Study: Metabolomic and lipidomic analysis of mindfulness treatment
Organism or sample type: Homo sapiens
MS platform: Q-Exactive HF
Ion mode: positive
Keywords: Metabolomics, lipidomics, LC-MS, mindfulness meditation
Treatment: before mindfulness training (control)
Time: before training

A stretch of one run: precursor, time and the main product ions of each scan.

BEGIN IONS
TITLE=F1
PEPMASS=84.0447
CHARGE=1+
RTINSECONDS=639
84.0448 100
56.0502 34
END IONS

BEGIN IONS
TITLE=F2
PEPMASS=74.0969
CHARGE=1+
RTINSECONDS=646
74.0969 100
57.0539 1
57.0454 1
57.0341 3
56.0502 12
END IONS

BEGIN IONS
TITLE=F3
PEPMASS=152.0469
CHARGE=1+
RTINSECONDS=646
152.0469 39
74.0242 100
59.0736 12
58.0658 14
END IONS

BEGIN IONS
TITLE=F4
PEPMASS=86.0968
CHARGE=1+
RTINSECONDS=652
86.0969 100
69.0706 11
58.0660 3
END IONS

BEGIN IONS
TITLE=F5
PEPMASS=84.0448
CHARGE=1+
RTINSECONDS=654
84.0449 100
77.9143 2
56.0502 30
END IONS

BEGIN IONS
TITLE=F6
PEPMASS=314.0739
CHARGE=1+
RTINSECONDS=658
314.0740 100
296.0627 10
270.0743 3
185.0320 32
167.0215 3
END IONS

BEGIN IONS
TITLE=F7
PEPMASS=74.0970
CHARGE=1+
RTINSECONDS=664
74.0970 100
57.0532 1
57.0454 2
57.0341 3
56.0501 14
END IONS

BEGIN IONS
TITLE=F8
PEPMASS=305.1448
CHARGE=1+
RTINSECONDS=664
288.1182 51
271.0927 21
225.0870 7
181.0978 7
176.1032 34
164.9210 5
159.0762 100
148.0605 13
130.0500 30
118.8765 6
116.0901 5
115.0867 22
113.0712 47
84.9355 5
84.0449 13
70.0657 56
END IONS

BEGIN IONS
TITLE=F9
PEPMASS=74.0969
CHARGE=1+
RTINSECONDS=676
74.0969 100
57.0536 1
57.0454 1
57.0342 4
56.0501 16
END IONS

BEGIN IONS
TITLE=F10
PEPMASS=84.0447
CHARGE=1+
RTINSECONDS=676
84.0448 100
57.0706 2
56.0501 24
END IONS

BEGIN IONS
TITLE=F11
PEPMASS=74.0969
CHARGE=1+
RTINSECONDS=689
74.0969 100
57.0535 1
57.0454 1
57.0341 4
56.0501 15
END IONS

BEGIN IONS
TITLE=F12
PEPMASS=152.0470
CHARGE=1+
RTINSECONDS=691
152.0470 100
134.0602 1
74.0241 10
59.0736 32
58.0658 34
END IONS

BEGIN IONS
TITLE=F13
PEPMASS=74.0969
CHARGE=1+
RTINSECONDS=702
74.0969 100
62.0408 1
57.0535 1
57.0454 2
57.0342 4
56.0501 18
END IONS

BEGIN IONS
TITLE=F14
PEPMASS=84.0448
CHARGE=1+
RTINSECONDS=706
84.0448 100
56.0502 26
END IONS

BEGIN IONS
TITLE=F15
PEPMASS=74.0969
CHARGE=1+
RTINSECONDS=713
74.0970 100
57.0535 2
57.0452 1
57.0341 4
56.0501 17
END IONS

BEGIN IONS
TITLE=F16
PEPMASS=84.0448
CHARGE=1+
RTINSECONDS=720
84.0448 100
56.0501 27
53.9393 2
53.0353 2
END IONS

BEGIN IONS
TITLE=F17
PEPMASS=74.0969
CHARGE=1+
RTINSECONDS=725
74.0969 100
57.0341 4
56.0501 13
END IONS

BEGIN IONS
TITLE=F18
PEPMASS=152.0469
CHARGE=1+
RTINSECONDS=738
152.0470 100
135.0653 2
74.0241 2
59.0736 32
58.0658 35
END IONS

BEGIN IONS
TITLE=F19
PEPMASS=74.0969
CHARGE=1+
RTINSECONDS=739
74.0969 100
64.9915 1
57.0536 2
57.0341 3
56.0502 14
END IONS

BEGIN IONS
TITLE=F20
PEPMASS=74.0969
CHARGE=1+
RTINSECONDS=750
74.0969 100
57.0535 1
57.0453 1
57.0341 4
56.0502 16
END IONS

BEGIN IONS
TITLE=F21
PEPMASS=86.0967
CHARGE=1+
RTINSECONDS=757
86.0968 100
69.0703 11
58.0659 3
END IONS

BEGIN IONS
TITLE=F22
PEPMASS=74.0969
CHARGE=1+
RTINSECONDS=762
74.0969 100
57.0536 1
57.0454 2
57.0341 4
56.0501 18
END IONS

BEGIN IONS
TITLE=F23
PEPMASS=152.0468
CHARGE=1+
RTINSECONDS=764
152.0469 100
98.0228 1
74.0240 2
59.0736 32
58.0658 33
END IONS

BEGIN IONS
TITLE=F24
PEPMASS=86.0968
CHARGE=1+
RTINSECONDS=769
86.0969 100
81.8860 2
72.0005 2
69.0706 10
69.0342 3
END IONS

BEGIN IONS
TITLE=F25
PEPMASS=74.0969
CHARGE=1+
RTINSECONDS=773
74.0969 100
57.0534 1
57.0454 3
57.0341 4
56.0501 18
END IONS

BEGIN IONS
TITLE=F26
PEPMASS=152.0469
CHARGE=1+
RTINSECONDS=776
152.0470 100
59.0736 30
58.0658 30
END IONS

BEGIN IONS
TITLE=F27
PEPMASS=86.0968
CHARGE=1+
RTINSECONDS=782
86.0968 100
69.0704 14
58.0657 3
END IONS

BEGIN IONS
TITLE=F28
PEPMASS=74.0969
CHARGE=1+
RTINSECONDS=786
74.0969 100
57.0453 1
57.0341 4
56.0501 15
52.9682 1
END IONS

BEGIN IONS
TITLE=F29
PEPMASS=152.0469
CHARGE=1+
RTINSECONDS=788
152.0469 100
81.9425 1
59.0735 36
58.0657 34
END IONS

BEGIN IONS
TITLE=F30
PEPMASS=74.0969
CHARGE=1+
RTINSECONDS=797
74.0969 100
57.0536 2
57.0455 4
57.0342 4
56.0502 21
END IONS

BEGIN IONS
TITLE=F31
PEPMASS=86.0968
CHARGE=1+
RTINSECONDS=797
86.0968 100
69.0704 13
69.0342 3
END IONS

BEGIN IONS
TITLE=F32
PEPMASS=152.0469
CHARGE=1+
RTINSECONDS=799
152.0470 100
135.0547 2
96.0445 1
59.0736 31
58.0658 36
END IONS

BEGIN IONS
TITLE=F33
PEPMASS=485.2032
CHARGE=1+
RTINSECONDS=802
485.2038 20
331.1321 16
177.0606 100
END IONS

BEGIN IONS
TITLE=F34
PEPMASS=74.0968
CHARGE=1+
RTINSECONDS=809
74.0969 100
57.0536 1
57.0454 3
57.0341 5
56.0501 17
END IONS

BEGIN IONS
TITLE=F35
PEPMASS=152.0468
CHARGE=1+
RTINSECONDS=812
152.0469 100
134.0591 1
59.0735 32
58.0657 31
END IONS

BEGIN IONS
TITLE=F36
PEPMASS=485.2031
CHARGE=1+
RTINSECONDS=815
485.2045 24
331.1318 21
177.0607 100
END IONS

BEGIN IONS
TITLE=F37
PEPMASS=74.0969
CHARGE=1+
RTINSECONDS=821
74.0970 100
57.0536 1
57.0454 2
57.0341 5
56.0502 20
END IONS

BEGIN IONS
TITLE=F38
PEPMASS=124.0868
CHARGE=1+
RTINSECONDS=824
124.0870 100
119.0193 29
107.0606 3
101.0086 4
83.0607 11
END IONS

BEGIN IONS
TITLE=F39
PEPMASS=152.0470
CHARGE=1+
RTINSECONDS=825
152.0471 100
135.0553 1
107.0494 1
59.0737 31
58.0658 37
END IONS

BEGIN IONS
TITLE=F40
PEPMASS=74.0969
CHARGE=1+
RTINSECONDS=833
74.0969 100
57.0534 1
57.0454 2
57.0342 4
56.0501 22
END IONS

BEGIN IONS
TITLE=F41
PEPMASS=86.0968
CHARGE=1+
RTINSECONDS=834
86.0968 100
69.0704 9
68.0499 2
END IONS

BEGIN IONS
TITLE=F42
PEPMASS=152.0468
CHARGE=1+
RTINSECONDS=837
152.0470 100
124.0756 1
115.1357 1
59.0736 27
58.0658 35
END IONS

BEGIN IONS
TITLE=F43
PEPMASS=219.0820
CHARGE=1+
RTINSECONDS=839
219.0826 100
202.0561 3
177.0609 39
159.0503 69
86.9934 7
62.9824 8
END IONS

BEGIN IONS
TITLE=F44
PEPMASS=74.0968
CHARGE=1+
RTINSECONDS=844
74.0970 100
57.0535 1
57.0453 2
57.0341 4
56.0501 19
END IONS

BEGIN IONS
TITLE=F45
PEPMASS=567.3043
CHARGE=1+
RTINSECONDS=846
393.1946 30
219.1069 3
219.0826 100
177.0604 4
159.0502 11
END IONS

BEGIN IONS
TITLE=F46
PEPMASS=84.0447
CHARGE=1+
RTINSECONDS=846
84.0448 100
56.0502 23
END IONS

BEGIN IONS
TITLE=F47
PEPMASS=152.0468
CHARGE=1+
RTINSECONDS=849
152.0470 100
135.0918 1
105.9736 1
59.0735 29
58.0658 33
END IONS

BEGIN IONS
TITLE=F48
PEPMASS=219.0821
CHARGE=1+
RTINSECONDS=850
219.0824 100
202.0555 4
177.0606 34
159.0502 70
86.9935 7
62.9823 10
END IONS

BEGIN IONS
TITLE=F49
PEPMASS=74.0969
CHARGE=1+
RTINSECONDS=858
74.0969 100
57.0534 1
57.0455 4
57.0341 5
56.0502 20
END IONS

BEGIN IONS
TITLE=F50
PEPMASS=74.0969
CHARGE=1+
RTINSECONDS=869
74.0970 100
70.9600 1
57.0535 2
57.0452 2
57.0342 5
56.0502 26
END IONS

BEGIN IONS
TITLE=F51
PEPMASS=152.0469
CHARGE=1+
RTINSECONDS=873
152.0471 100
79.0156 2
59.0736 30
58.0659 34
END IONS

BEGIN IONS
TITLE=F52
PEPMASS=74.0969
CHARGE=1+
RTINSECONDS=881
74.0970 100
70.6962 1
63.5658 1
57.0535 1
57.0453 2
57.0343 6
56.0502 24
END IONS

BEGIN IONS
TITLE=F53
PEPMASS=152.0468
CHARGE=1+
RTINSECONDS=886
152.0470 100
135.0661 1
125.9638 1
124.0760 1
107.0494 1
59.0736 31
58.0658 33
END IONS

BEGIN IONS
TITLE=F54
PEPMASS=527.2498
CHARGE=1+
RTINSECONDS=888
527.2510 24
359.1633 13
191.0763 100
END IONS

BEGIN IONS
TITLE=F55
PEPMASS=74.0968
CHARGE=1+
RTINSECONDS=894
74.0969 100
71.5532 1
61.1000 1
57.0536 1
57.0454 1
57.0342 7
56.0501 28
END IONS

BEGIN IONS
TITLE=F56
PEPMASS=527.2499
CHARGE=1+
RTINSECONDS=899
527.2510 21
359.1631 12
191.0763 100
END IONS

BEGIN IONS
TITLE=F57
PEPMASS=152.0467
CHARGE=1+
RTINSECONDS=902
152.0471 100
134.0603 2
91.9769 1
67.0774 1
59.0736 29
58.0658 36
END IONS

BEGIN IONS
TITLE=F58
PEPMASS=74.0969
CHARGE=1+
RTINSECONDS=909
74.0970 100
57.0453 2
57.0341 5
56.0502 24
END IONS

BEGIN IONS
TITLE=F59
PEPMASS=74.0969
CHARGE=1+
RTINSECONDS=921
74.0970 100
57.0535 1
57.0453 4
57.0342 5
56.0501 22
END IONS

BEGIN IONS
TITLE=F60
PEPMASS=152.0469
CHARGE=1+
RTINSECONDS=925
152.0471 100
114.1359 1
59.0736 28
58.0658 35
END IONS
